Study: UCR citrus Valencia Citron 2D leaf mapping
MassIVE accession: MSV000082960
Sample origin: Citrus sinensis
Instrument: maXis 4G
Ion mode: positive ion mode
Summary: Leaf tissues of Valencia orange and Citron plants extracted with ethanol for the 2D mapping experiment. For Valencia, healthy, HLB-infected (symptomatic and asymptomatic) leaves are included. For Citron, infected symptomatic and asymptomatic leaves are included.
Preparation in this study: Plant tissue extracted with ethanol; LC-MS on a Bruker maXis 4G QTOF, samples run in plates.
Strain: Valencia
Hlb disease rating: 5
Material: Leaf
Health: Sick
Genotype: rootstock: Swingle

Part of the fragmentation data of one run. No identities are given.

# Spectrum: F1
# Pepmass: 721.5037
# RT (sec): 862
90.9756	8
148.9996	16
184.8959	11
308.9665	8
337.2703	9
384.7727	9
420.8783	8
482.8064	7
483.9719	8
573.4846	11
574.4942	8
575.4968	19
595.4950	9
607.3868	8
608.3763	10
617.5025	7
621.5045	11
661.0583	7
685.4395	100
686.4439	14
700.0012	9
721.5087	50

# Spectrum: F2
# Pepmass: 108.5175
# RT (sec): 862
93.0412	60
97.0093	100

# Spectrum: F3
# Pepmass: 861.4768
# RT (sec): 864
163.1495	1
226.9520	3
230.9953	2
270.9848	3
301.2043	4
312.0141	1
323.1950	1
329.0264	4
439.9291	1
503.2632	2
543.6813	1
583.1716	1
583.2495	18
584.2537	4
605.2384	13
606.2367	6
607.2520	2
626.8262	1
668.1333	1
692.3664	1
844.2875	1
861.4792	100

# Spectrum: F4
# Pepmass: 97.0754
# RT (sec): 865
97.0477	15
97.0756	100

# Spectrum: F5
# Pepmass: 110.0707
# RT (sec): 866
88.0038	5
97.0140	7
100.0152	5
106.0138	15
110.0685	100

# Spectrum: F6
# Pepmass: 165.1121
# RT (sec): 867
120.9792	9
124.0849	32
125.0817	19
138.0416	15
145.0708	9
148.0863	20
149.0822	25
165.1107	100

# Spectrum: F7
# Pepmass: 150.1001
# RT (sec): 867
80.9465	25
82.9407	5
107.0595	8
110.0942	8
135.0567	8
150.0991	100

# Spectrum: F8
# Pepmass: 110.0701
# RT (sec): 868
84.9457	6
93.0427	4
93.1164	4
94.0849	7
97.0086	18
100.0087	4
106.0139	13
110.0696	100

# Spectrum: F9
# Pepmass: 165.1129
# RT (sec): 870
80.9466	5
83.0599	6
121.9741	7
123.0905	23
124.0862	24
125.0809	12
129.9792	11
135.0927	9
135.9716	8
137.1022	10
148.0850	21
165.1103	100

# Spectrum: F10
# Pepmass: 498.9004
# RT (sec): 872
90.9768	16
158.9615	22
184.8920	11
191.9050	5
222.9050	6
226.9073	4
226.9517	100
228.9584	4
242.9195	4
243.9515	8
255.8508	4
294.9441	8
297.8723	6
310.8358	4
326.8732	6
362.9244	19
364.9331	5
427.7980	4
430.8934	6
495.2958	6
496.5178	5
496.5813	6

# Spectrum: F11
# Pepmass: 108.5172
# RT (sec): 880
74.9363	5
80.0043	14
82.0155	9
87.0012	9
88.0048	6
89.0080	10
96.0096	19
97.0102	15
97.9837	8
98.0122	100
101.0092	6
104.0363	7
104.9390	5
106.0132	16

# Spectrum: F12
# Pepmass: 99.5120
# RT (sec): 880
79.0004	6
79.9948	4
87.0053	4
88.0030	42
89.0013	3
95.0616	2
97.0094	100
98.0069	18

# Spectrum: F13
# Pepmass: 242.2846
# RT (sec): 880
114.9592	4
116.9664	3
133.9681	6
137.9614	6
155.9725	7
167.9942	5
168.1160	4
176.9742	3
177.9725	4
178.9573	7
189.0565	7
192.9990	5
197.9858	3
200.1147	5
201.9782	5
221.0105	4
223.0744	4
226.9126	11
232.9114	3
237.8979	3
238.8822	4
242.2869	100

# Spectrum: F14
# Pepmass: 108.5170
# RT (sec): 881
77.9978	4
86.0043	7
87.0040	13
90.9454	2
94.9530	6
96.0085	26
96.0686	4
96.9900	4
97.0074	17
98.0134	100
98.9520	3
99.0134	7
100.0145	3
104.0227	3
105.0140	7
106.0161	16
107.0168	14

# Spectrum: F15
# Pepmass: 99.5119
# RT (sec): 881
78.9999	3
87.0014	3
88.0040	35
89.0021	4
93.8811	3
96.0073	11
96.9861	2
97.0088	100
98.0054	13

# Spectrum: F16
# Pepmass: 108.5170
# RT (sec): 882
76.9935	4
77.9978	8
85.9984	4
86.0260	2
87.0033	70
87.0322	4
88.0055	4
95.0089	5
96.0081	100
96.0659	3
97.0105	13
98.0138	40
99.0135	4
99.9439	3
102.9484	5
104.0338	3
105.0129	9
105.1444	2
106.0169	4
107.0168	11

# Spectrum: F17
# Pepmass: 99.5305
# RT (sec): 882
76.0239	5
78.9367	5
78.9984	8
82.9991	7
87.0039	21
88.0042	51
88.0248	4
89.9542	4
90.9457	3
92.8710	4
96.0087	9
96.0907	3
97.0092	100
98.0059	18

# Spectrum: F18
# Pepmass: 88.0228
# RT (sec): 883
74.9352	21
77.9931	15
84.0242	26
86.0041	100
86.0353	27
88.0213	24

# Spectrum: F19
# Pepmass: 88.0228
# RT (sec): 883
77.9905	64
79.0193	94
82.9974	100
86.0062	89

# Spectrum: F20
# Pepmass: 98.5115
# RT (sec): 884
74.9374	5
77.9970	9
87.0036	100
88.0034	23
90.9451	5
92.9527	5
96.0085	89
96.1353	3
97.0077	26

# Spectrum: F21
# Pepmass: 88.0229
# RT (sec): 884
76.9962	17
77.9985	88
86.0069	100

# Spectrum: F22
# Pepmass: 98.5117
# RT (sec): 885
77.9972	5
83.0609	2
87.0045	96
88.0029	5
90.9466	3
95.0148	3
95.8937	2
96.0089	100
96.1153	3
97.0102	9

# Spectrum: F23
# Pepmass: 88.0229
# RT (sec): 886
77.0023	24
77.9984	23
81.9356	16
86.0060	100

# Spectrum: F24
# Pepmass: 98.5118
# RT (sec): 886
78.0015	5
86.0051	6
86.9821	1
87.0042	97
87.0251	1
88.0035	1
88.0241	1
89.9510	1
90.9260	2
90.9476	10
95.0128	6
95.9145	1
96.0097	100
97.0084	4

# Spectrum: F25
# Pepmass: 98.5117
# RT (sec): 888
76.9986	1
77.9992	7
79.0176	1
85.0085	2
86.0044	3
86.9740	1
87.0039	100
88.0024	1
88.9569	2
89.8748	1
90.9448	2
95.0084	2
95.0559	2
96.0092	85
96.0408	1
97.0081	5

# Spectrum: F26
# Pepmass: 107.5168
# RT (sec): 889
77.0002	18
78.9954	8
84.9599	8
86.0060	100
86.0226	15
87.0034	21
88.9527	10
90.0045	10
93.0181	17
95.0102	51
96.0143	14
97.0048	12
98.0117	26
104.0145	14
104.0391	14
105.0088	13

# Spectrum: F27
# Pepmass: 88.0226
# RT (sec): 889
77.9748	10
77.9988	71
79.0131	14
86.0046	100

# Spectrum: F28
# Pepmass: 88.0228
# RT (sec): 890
77.9718	7
77.9837	9
78.0000	17
86.0049	100
86.0872	4
86.1182	4

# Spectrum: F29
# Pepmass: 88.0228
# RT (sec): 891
78.0012	34
86.0057	100
88.0234	58

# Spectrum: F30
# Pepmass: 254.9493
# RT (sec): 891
168.9222	13
169.9341	25
195.9114	18
201.9211	18
203.9430	31
208.9556	20
213.9222	79
214.9567	20
222.0946	20
225.9310	19
231.8933	18
231.9294	35
232.9344	16
233.9372	17
236.9384	24
243.0535	13
243.0799	17
249.9186	20
249.9476	13
250.9362	35
252.8393	13
254.9507	100

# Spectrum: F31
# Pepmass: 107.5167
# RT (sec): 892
86.0070	92
87.0050	75
87.9402	16
90.8973	11
92.0171	19
93.0209	36
95.0105	100
95.0864	7
96.9865	14
97.0067	13
98.0139	15
99.0037	11
99.9490	9
105.0124	9

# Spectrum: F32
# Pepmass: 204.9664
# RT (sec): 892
105.0321	29
131.1635	28
138.9649	40
141.0401	40
145.9326	34
146.0028	28
149.0829	29
160.0095	83
163.0121	63
169.0175	39
178.9712	45
180.0696	35
180.9493	33
181.0337	29
186.9501	40
192.0324	100
194.0315	37
200.9485	37
202.0324	40
202.0730	34
202.9516	30
204.9642	28

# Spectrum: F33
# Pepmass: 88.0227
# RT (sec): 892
77.0019	26
77.9833	22
77.9995	51
82.9977	20
86.0054	100

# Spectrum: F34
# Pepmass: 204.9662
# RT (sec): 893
116.9701	15
123.1173	16
128.0604	14
132.0616	18
135.9433	15
143.9802	13
149.9080	15
160.0153	50
162.1040	14
169.0232	15
169.0479	18
172.0236	19
175.0369	15
176.0201	14
181.0280	14
181.9490	17
182.9589	15
185.0667	32
186.9629	29
192.0394	100
194.9471	15
204.9672	25

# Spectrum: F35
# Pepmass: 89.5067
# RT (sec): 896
77.9981	9
82.9991	1
86.0052	6
86.9283	1
87.0035	100
87.0729	1
87.1044	1

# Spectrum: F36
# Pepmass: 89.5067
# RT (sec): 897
77.9990	7
86.0062	7
87.0035	100
87.0422	3

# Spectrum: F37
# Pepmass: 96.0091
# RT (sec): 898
76.9333	9
87.0038	100
90.9444	8
94.0616	4
96.0090	80

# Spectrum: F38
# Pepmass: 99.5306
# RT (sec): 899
77.9976	5
79.0137	1
79.9940	1
85.9437	1
86.0069	10
87.0041	100
88.0048	2
88.0221	4
88.9475	2
90.9466	10
92.9445	1
95.0107	5
96.0090	51
96.0727	2
97.0103	2
97.0310	1
98.0091	4

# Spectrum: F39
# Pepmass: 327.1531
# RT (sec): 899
128.0606	18
142.0742	18
155.0762	29
179.8793	23
202.0642	22
238.8927	22
261.9084	31
263.9065	100
264.8696	28
264.9040	23
267.0494	20
268.8793	21
269.0861	22
271.0378	22
271.0994	55
280.8820	41
281.9089	47
282.8862	72
286.9185	27
298.8975	19
300.8793	22
302.9040	43

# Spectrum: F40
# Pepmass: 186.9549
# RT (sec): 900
74.9521	11
90.9486	14
100.9424	31
105.9324	13
109.9597	10
114.9721	18
116.9714	12
117.9836	12
118.9403	31
128.9493	40
136.9520	24
145.9328	22
146.0105	10
146.9652	11
153.9542	12
154.9617	15
160.9671	11
161.9703	11
163.9407	54
174.9829	11
181.9514	100
184.9783	9

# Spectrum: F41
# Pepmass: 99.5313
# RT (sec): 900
76.9314	1
77.9980	8
78.9992	1
79.0188	2
82.9982	1
85.9435	1
86.0079	3
86.9800	2
87.0038	100
88.0033	2
88.0241	2
89.9958	1
90.9481	7
95.0110	3
96.0091	45
97.0091	6
97.9622	2
98.0061	3

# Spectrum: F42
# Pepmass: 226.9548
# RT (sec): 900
77.0405	22
90.9494	31
91.0516	65
113.9657	28
114.9731	52
115.0527	31
116.9721	28
117.9770	21
128.0611	32
152.0625	30
163.9387	75
179.9534	28
181.9501	67
184.9381	33
184.9649	61
185.9693	21
186.9556	100
187.0357	43
201.0585	21
204.9669	29
211.0857	21
213.0551	51

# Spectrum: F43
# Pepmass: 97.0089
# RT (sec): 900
77.9980	5
79.0159	4
86.0077	23
86.9809	4
87.0037	100
88.9520	3
89.9378	4
90.9475	14
92.0006	5
92.9163	4
94.0156	6
95.0107	6

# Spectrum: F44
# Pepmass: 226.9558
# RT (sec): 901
91.0520	14
112.9791	10
114.9683	16
118.9432	12
134.9568	10
144.0536	11
145.9295	15
146.9622	22
157.0676	14
159.9695	11
161.9453	17
161.9698	16
163.9372	35
171.0457	17
175.0407	9
181.9500	100
184.9668	22
185.0605	15
186.9548	35
187.0395	24
187.9615	15
204.9677	48

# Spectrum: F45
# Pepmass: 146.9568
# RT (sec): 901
75.9376	8
97.0077	11
100.9374	8
108.9555	6
113.9636	21
114.9571	8
114.9712	18
118.9673	5
120.0259	13
121.9665	39
122.0192	100
123.9677	10
128.9510	21
130.0017	10
130.9775	12
131.9716	23
136.9563	16
140.0359	6
142.0267	8
146.9605	39
